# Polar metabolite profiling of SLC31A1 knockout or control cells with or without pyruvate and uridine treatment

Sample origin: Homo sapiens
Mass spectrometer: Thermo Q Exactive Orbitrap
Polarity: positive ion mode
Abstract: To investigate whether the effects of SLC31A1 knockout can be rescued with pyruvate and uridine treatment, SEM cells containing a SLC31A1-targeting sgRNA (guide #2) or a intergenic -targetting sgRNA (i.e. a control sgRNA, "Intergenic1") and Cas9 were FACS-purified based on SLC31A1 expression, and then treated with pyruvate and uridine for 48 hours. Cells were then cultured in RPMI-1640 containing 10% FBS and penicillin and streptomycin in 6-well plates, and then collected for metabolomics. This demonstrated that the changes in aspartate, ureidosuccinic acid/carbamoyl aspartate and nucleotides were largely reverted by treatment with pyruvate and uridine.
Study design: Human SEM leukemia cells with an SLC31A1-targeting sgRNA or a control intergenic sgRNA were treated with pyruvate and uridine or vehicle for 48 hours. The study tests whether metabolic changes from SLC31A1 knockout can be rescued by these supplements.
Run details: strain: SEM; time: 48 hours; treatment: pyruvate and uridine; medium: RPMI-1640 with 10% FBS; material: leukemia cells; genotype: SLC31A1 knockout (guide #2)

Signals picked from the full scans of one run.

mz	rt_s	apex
356.107	479	1.1e5
554.132	479	8.6e4
374.106	479	7.7e4
363.091	481	3.1e5
810.127	481	3.0e5
413.062	481	1.2e5
478.131	481	1.1e5
192.036	481	8.7e4
660.060	481	7.6e4
173.021	482	3.1e5
566.132	482	2.9e5
497.058	482	1.9e5
285.046	482	1.8e5
205.191	482	1.7e5
334.112	482	1.3e5
285.013	482	1.2e5
335.096	482	1.1e5
582.126	482	9.5e4
305.001	482	7.6e4
336.052	484	4.2e5
719.053	484	4.1e5
210.061	484	3.9e5
185.044	484	3.4e5
446.052	484	3.4e5
444.055	484	3.1e5
206.102	484	2.9e5
195.061	484	2.9e5
209.077	484	2.5e5
707.070	484	2.5e5
177.043	484	2.5e5
179.040	484	2.5e5
218.066	484	2.5e5
448.049	484	2.4e5
342.042	484	2.4e5
139.039	484	2.2e5
106.086	484	2.2e5
499.055	484	2.1e5
160.024	484	1.9e5
208.045	484	1.9e5
227.102	484	1.8e5
193.047	484	1.8e5
307.065	484	1.7e5
494.149	484	1.5e5
393.049	484	1.5e5
721.050	484	1.5e5
146.045	484	1.5e5
391.051	484	1.5e5
287.043	484	1.4e5
501.052	484	1.4e5
245.113	484	1.4e5
127.050	484	1.3e5
602.155	484	1.2e5
178.035	484	1.2e5
442.057	484	1.1e5
79.229	484	1.0e5
227.066	484	1.0e5
194.085	484	1.0e5
320.096	484	1.0e5
287.183	484	1.0e5
368.117	484	8.7e4
234.086	484	8.6e4
79.007	484	8.6e4
450.046	484	8.5e4
79.450	484	8.2e4
322.112	484	8.0e4
158.045	484	7.6e4
230.186	484	7.2e4
544.151	484	7.0e4
291.118	484	6.8e4
399.087	484	6.5e4
133.069	484	6.3e4
304.065	485	4.2e5
260.076	485	3.6e5
232.043	485	3.6e5
190.071	485	3.4e5
90.055	485	3.3e5
315.080	485	3.0e5
291.051	485	2.8e5
430.089	485	2.7e5
142.050	485	2.6e5
208.081	485	2.6e5
246.061	485	2.4e5
258.060	485	2.3e5
214.032	485	2.2e5
239.066	485	2.1e5
258.079	485	2.0e5
160.060	485	2.0e5
336.072	485	1.7e5
380.117	485	1.7e5
147.029	485	1.7e5
305.097	485	1.6e5
360.212	485	1.5e5
264.071	485	1.5e5
176.055	485	1.5e5
303.068	485	1.4e5
291.081	485	1.4e5
273.072	485	1.2e5
287.076	485	1.2e5
482.093	485	1.2e5
387.089	485	1.1e5
572.143	485	1.0e5
297.068	485	9.0e4
143.045	485	8.7e4
290.086	485	8.6e4
329.085	485	8.3e4
279.090	485	7.8e4
317.085	485	6.5e4
240.050	485	6.1e4
410.071	487	3.4e5
192.057	487	2.9e5
308.077	487	2.1e5
192.062	487	1.5e5
333.080	487	1.5e5
168.011	487	9.4e4
409.075	487	9.2e4
331.064	487	6.1e4
259.092	488	2.4e5
405.112	488	8.3e4
234.077	488	8.1e4
290.055	488	6.9e4
358.054	488	6.4e4
251.051	488	6.1e4
216.086	490	3.3e5
321.091	490	3.3e5
407.080	490	1.6e5
313.033	490	1.5e5
366.138	490	1.2e5
174.088	490	1.0e5
194.102	490	9.8e4
344.096	490	6.2e4
118.050	490	6.2e4
177.066	490	6.0e4
372.091	490	5.9e4
666.129	491	3.0e5
263.087	491	1.9e5
273.058	491	1.2e5
135.055	491	7.6e4
329.097	491	7.5e4
236.014	491	7.0e4
241.154	491	4.9e4
140.034	493	1.3e5
352.122	493	1.0e5
285.071	493	9.8e4
361.074	493	8.8e4
472.238	493	6.9e4
456.070	493	5.5e4
203.056	494	1.2e5
238.092	496	2.5e5
123.988	496	1.8e5
314.084	496	9.2e4
322.105	496	7.8e4
270.108	497	9.0e4
379.133	497	8.2e4
317.047	497	7.9e4
414.122	497	6.4e4
340.076	499	1.4e5
228.049	499	7.5e4
346.123	499	6.9e4
170.118	499	5.5e4
347.057	500	2.5e5
344.107	500	2.2e5
398.127	500	1.4e5
584.143	500	1.0e5
349.122	500	9.0e4
261.071	500	8.5e4
186.059	500	6.2e4
628.130	500	6.0e4
294.117	500	5.8e4
306.117	500	4.4e4
231.047	502	1.9e5
205.118	502	9.9e4
431.057	502	9.5e4
170.045	502	8.0e4
225.048	502	7.9e4
187.108	502	7.0e4
291.118	502	5.5e4
357.139	502	4.1e4
292.102	503	1.8e5
512.160	503	1.6e5
288.070	503	1.4e5
191.102	503	1.2e5
595.112	503	1.0e5
338.097	503	8.3e4
384.102	503	7.1e4
269.106	503	5.8e4
394.104	505	2.7e5
319.063	505	2.6e5
274.092	505	2.2e5
332.096	505	1.5e5
274.056	505	1.0e5
196.073	506	2.7e5
197.056	506	1.3e5
218.113	506	1.3e5
333.059	506	1.0e5
328.103	506	1.0e5
435.116	506	8.1e4
401.212	506	7.8e4
412.144	506	7.1e4
416.139	506	6.0e4
175.090	506	6.0e4
311.107	506	5.5e4
199.060	506	5.2e4
229.199	506	4.5e4
107.065	508	4.0e5
78.067	508	3.0e5
310.112	508	2.4e5
556.147	508	1.1e5
124.073	508	1.0e5
330.128	508	9.0e4
460.146	508	8.3e4
154.044	508	5.4e4
161.092	508	5.0e4
296.096	509	3.4e5
358.114	509	2.0e5
189.123	509	1.7e5
196.064	509	1.4e5
362.073	509	7.7e4
288.055	509	6.6e4
322.124	509	6.6e4
168.085	509	6.3e4
530.171	509	6.1e4
294.089	509	6.0e4
161.165	509	6.0e4
475.047	509	5.9e4
150.055	509	5.2e4
158.165	509	5.0e4
136.021	509	4.7e4
363.069	511	2.3e5
524.160	511	2.1e5
157.074	511	1.3e5
211.019	511	1.1e5
165.080	511	1.0e5
293.010	511	8.8e4
306.098	511	8.0e4
172.097	511	6.7e4
357.117	511	5.8e4
358.071	511	5.3e4
430.134	511	4.4e4
110.071	512	4.3e5
176.092	512	2.9e5
424.143	512	1.5e5
394.132	512	1.2e5
304.113	512	1.1e5
542.171	512	9.8e4
472.145	512	7.3e4
159.185	512	5.7e4
241.154	512	5.0e4
166.107	512	4.6e4
568.148	514	1.6e5
420.084	514	1.6e5
510.144	514	9.7e4
167.092	514	7.0e4
98.983	514	5.1e4
498.144	514	4.8e4
385.051	514	4.6e4
101.060	514	4.5e4
294.109	515	2.5e5
367.036	515	2.0e5
365.069	515	1.0e5
332.146	515	1.0e5
371.040	515	9.1e4
290.134	515	8.3e4
177.160	515	7.7e4
194.129	515	6.6e4
482.149	515	5.6e4
444.378	515	5.2e4
135.095	517	3.4e5
164.091	517	2.8e5
175.072	517	1.7e5
133.074	517	1.5e5
375.197	517	1.4e5
287.075	517	1.2e5
427.098	517	8.1e4
178.123	517	7.3e4
540.155	517	7.0e4
280.091	518	4.3e5
258.121	518	4.1e5
251.123	518	2.7e5
164.067	518	2.4e5
258.091	518	2.0e5
463.088	518	1.8e5
445.976	518	5.8e4
259.107	520	3.1e5
284.106	520	9.2e4
71.073	521	1.0e5
188.103	521	7.0e4
293.086	523	4.1e5
373.053	523	2.3e5
450.103	523	2.2e5
480.114	523	2.0e5
131.081	523	1.6e5
86.096	523	1.3e5
98.983	523	1.2e5
158.081	523	8.8e4
386.128	523	6.7e4
505.118	523	6.3e4
291.068	524	3.9e5
319.062	524	3.1e5
368.097	524	2.7e5
333.064	524	2.6e5
398.031	524	2.5e5
306.081	524	2.3e5
264.071	524	2.2e5
289.054	524	1.9e5
424.107	524	1.8e5
362.107	524	1.8e5
230.027	524	1.7e5
611.081	524	1.7e5
230.078	524	1.4e5
279.070	524	1.4e5
84.043	524	1.4e5
431.077	524	1.3e5
350.107	524	1.2e5
242.065	524	1.2e5
315.068	524	1.2e5
297.057	524	1.2e5
373.074	524	1.2e5
279.090	524	1.1e5
308.096	524	9.7e4
211.071	524	7.9e4
257.066	524	6.8e4
301.065	524	6.5e4
232.042	526	3.8e5
275.076	526	3.5e5
248.076	526	3.5e5
178.071	526	3.4e5
501.066	526	3.2e5
523.047	526	2.0e5
376.050	526	2.0e5
312.092	526	1.9e5
127.021	526	1.8e5
270.054	526	1.7e5
284.097	526	1.5e5
108.011	526	1.4e5
253.032	526	1.3e5
282.081	526	1.2e5
246.060	526	1.2e5
318.092	526	1.1e5
436.106	526	1.1e5
736.096	526	1.1e5
377.070	526	1.1e5
303.069	526	1.1e5
273.018	526	1.0e5
209.044	526	9.7e4
562.102	526	9.1e4
382.041	527	4.0e5
168.011	527	3.2e5
773.069	527	3.1e5
193.053	527	2.9e5
486.070	527	2.7e5
218.066	527	2.5e5
314.107	527	1.9e5
400.143	527	1.9e5
156.029	527	1.6e5
626.075	527	1.6e5
267.118	527	1.6e5
414.058	527	1.6e5
146.980	527	1.4e5
176.055	527	1.3e5
307.065	527	1.3e5
401.068	527	1.2e5
398.017	527	1.0e5
449.088	527	6.9e4
351.009	529	3.6e5
95.012	529	2.8e5
292.113	529	2.7e5
394.077	529	2.6e5
249.060	529	2.4e5
237.006	529	2.2e5
405.099	529	2.1e5
143.048	529	2.0e5
72.080	529	1.9e5
426.123	529	1.8e5
408.111	529	1.7e5
405.207	529	1.2e5
234.060	529	1.2e5
243.049	529	1.0e5
101.016	529	9.0e4
320.059	529	8.9e4
421.107	529	8.7e4
344.096	529	6.7e4
329.004	529	6.6e4
148.004	530	3.3e5
399.011	530	2.9e5
374.129	530	2.6e5
433.107	530	2.3e5
258.054	530	2.2e5
396.111	530	1.8e5
332.096	530	1.2e5
205.082	530	1.2e5
373.035	530	1.1e5
486.144	530	8.7e4
233.113	530	8.5e4
185.044	530	8.2e4
389.069	530	8.2e4
97.026	532	3.0e5
98.984	532	2.9e5
206.066	532	2.1e5
248.035	532	2.0e5
584.067	532	1.7e5
